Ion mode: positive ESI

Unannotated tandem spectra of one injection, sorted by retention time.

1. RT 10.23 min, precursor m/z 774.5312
peak_mz = [99.0784, 359.2440, 381.1801, 725.4939, 725.8350, 770.1985, 770.5411, 771.1868, 772.8534, 774.5267]
y = [7, 6, 5, 9, 6, 7, 6, 10, 6, 100]

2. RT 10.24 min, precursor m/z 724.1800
peak_mz = [233.1729, 487.3315, 563.3780, 612.9327, 685.4363, 720.8234, 721.1564, 721.4952, 721.8279, 724.1890]
y = [19, 18, 22, 23, 100, 62, 62, 73, 22, 29]

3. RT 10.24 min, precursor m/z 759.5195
peak_mz = [264.1816, 706.4747, 740.1893, 740.5006, 755.1772, 755.5198, 755.8511, 756.0374, 756.1801, 759.5175]
y = [14, 14, 14, 21, 13, 100, 65, 13, 36, 70]

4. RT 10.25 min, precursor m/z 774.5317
peak_mz = [175.1353, 609.7707, 647.7664, 725.8344, 770.5401, 770.8524, 772.2006, 772.5260, 772.8771, 774.5289]
y = [5, 4, 4, 4, 9, 8, 4, 12, 12, 100]

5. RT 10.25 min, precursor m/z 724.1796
peak_mz = [117.0911, 389.2662, 438.2861, 679.4570, 685.4269, 686.4341, 720.8270, 721.1642, 721.4950, 722.5001]
y = [54, 49, 49, 41, 81, 49, 67, 43, 100, 40]

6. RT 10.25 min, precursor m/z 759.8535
peak_mz = [101.0728, 740.1705, 740.5074, 741.1668, 755.8459, 756.1776, 756.5372, 756.8466, 758.2037, 759.8544]
y = [9, 24, 32, 10, 44, 21, 29, 10, 13, 100]

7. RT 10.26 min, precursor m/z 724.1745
peak_mz = [117.0906, 389.2534, 447.2841, 619.4061, 621.4172, 685.4359, 720.8307, 721.1595, 721.4899, 724.1725]
y = [66, 29, 38, 34, 36, 100, 44, 35, 63, 42]

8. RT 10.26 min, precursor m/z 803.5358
peak_mz = [99.0801, 365.9823, 446.2897, 569.3835, 750.5222, 774.5386, 801.5341, 801.8834, 802.0353, 803.5427]
y = [4, 4, 5, 4, 4, 4, 4, 7, 5, 100]

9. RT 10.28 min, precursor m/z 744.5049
peak_mz = [725.8252, 740.1675, 740.5048, 740.5861, 740.8406, 741.1730, 741.5131, 741.8399, 742.1805, 744.5059]
y = [10, 8, 84, 7, 100, 52, 19, 8, 6, 13]

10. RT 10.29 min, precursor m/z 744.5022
peak_mz = [725.4985, 725.8281, 740.1697, 740.5036, 740.8420, 741.1747, 741.5110, 741.8534, 742.2603, 744.5078]
y = [11, 5, 10, 84, 100, 57, 20, 11, 5, 30]

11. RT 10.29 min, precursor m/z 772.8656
peak_mz = [117.0908, 467.8138, 576.3958, 725.4756, 769.1754, 769.5217, 769.8539, 769.9923, 770.1403, 770.1989]
y = [76, 44, 48, 67, 82, 98, 100, 55, 54, 50]

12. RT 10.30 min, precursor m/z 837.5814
peak_mz = [224.1612, 339.1642, 525.3615, 726.1614, 833.2390, 833.5736, 833.8965, 834.0892, 835.1039, 835.5983]
y = [29, 35, 35, 37, 36, 100, 52, 54, 33, 43]

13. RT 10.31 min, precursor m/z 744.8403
peak_mz = [725.4950, 725.8312, 726.1624, 740.5121, 740.8374, 741.1735, 741.5142, 741.8537, 742.1780, 744.8464]
y = [17, 51, 31, 18, 97, 100, 41, 16, 18, 44]

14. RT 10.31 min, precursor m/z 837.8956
peak_mz = [173.0771, 341.7300, 651.4870, 725.4618, 834.1044, 834.5944, 835.1144, 836.0887, 836.2479, 837.9078]
y = [16, 12, 11, 11, 21, 19, 24, 12, 23, 100]

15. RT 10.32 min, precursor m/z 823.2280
peak_mz = [622.4369, 725.5139, 774.8876, 818.9120, 819.2222, 819.5638, 820.2546, 821.2461, 821.5718, 823.2309]
y = [10, 12, 16, 22, 46, 19, 15, 16, 29, 100]

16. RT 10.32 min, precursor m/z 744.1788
peak_mz = [725.5017, 725.8220, 740.1662, 740.5046, 740.6031, 740.8442, 741.0300, 741.1747, 741.5068, 744.1766]
y = [5, 6, 26, 88, 5, 100, 5, 48, 14, 17]

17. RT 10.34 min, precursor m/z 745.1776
peak_mz = [725.5017, 725.8224, 726.1643, 740.8474, 741.1688, 741.5121, 741.8715, 743.5140, 743.5823, 745.1735]
y = [96, 24, 45, 27, 79, 52, 24, 29, 22, 100]

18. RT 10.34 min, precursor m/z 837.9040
peak_mz = [210.9662, 389.2546, 554.3826, 741.1509, 834.1223, 834.5744, 835.1035, 835.6035, 836.2512, 837.9018]
y = [16, 17, 20, 16, 17, 16, 22, 15, 26, 100]

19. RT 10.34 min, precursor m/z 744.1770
peak_mz = [87.0464, 325.2223, 725.8301, 740.1680, 740.5078, 740.8401, 741.1760, 741.5092, 742.1731, 744.1758]
y = [5, 4, 6, 27, 100, 75, 40, 21, 3, 20]

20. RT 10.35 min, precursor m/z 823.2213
peak_mz = [505.3399, 714.4929, 769.8655, 803.5355, 818.8929, 819.2332, 819.5637, 821.0779, 821.2386, 823.2272]
y = [8, 7, 8, 10, 13, 12, 8, 14, 8, 100]

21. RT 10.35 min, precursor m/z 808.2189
peak_mz = [373.2229, 668.6984, 803.8818, 804.2172, 804.5435, 804.8723, 805.0894, 806.0577, 806.5679, 808.2216]
y = [11, 11, 23, 100, 65, 13, 13, 13, 23, 62]

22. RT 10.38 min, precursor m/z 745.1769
peak_mz = [115.0763, 215.1519, 725.4938, 726.1675, 741.1820, 741.5031, 742.5042, 743.0010, 743.4979, 745.1764]
y = [10, 8, 21, 20, 12, 21, 9, 8, 9, 100]

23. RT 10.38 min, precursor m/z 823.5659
peak_mz = [296.9463, 321.8788, 725.8274, 759.8802, 769.1805, 793.5413, 819.5831, 821.5757, 821.9091, 823.5562]
y = [9, 9, 8, 8, 13, 10, 8, 16, 12, 100]

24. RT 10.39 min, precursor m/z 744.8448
peak_mz = [175.0664, 667.6874, 725.4960, 725.8195, 738.1756, 740.5233, 740.8402, 741.1765, 741.5070, 744.8398]
y = [8, 8, 12, 15, 10, 9, 34, 41, 19, 100]

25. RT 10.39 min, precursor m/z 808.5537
peak_mz = [315.8720, 317.1979, 429.2855, 745.1785, 789.5670, 803.8570, 804.5535, 804.8867, 806.5674, 808.5567]
y = [9, 9, 10, 9, 10, 10, 36, 17, 23, 100]

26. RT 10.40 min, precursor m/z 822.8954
peak_mz = [317.2123, 605.3875, 782.2463, 796.5011, 818.5692, 818.9033, 819.5529, 820.0578, 820.5803, 822.8920]
y = [7, 7, 10, 7, 8, 12, 20, 9, 10, 100]

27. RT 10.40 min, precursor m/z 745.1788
peak_mz = [99.0804, 115.0736, 725.5026, 725.8400, 726.5037, 741.1730, 741.5062, 741.8286, 742.8495, 745.1797]
y = [6, 6, 6, 14, 6, 9, 6, 10, 10, 100]

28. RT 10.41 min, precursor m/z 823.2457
peak_mz = [383.2534, 715.1507, 726.4998, 741.0347, 764.8396, 819.2207, 820.3341, 820.5436, 820.9171, 821.5737]
y = [45, 48, 49, 48, 76, 47, 52, 47, 64, 100]

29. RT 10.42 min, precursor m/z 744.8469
peak_mz = [267.1832, 300.7334, 725.4973, 725.8231, 740.5262, 740.8411, 741.1912, 741.4651, 741.5169, 744.8469]
y = [4, 4, 7, 9, 6, 10, 11, 5, 8, 100]

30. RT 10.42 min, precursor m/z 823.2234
peak_mz = [108.0887, 317.8919, 330.9834, 444.1087, 455.9956, 774.1736, 820.5714, 821.2786, 821.5531, 823.2287]
y = [5, 5, 5, 5, 7, 6, 10, 6, 6, 100]
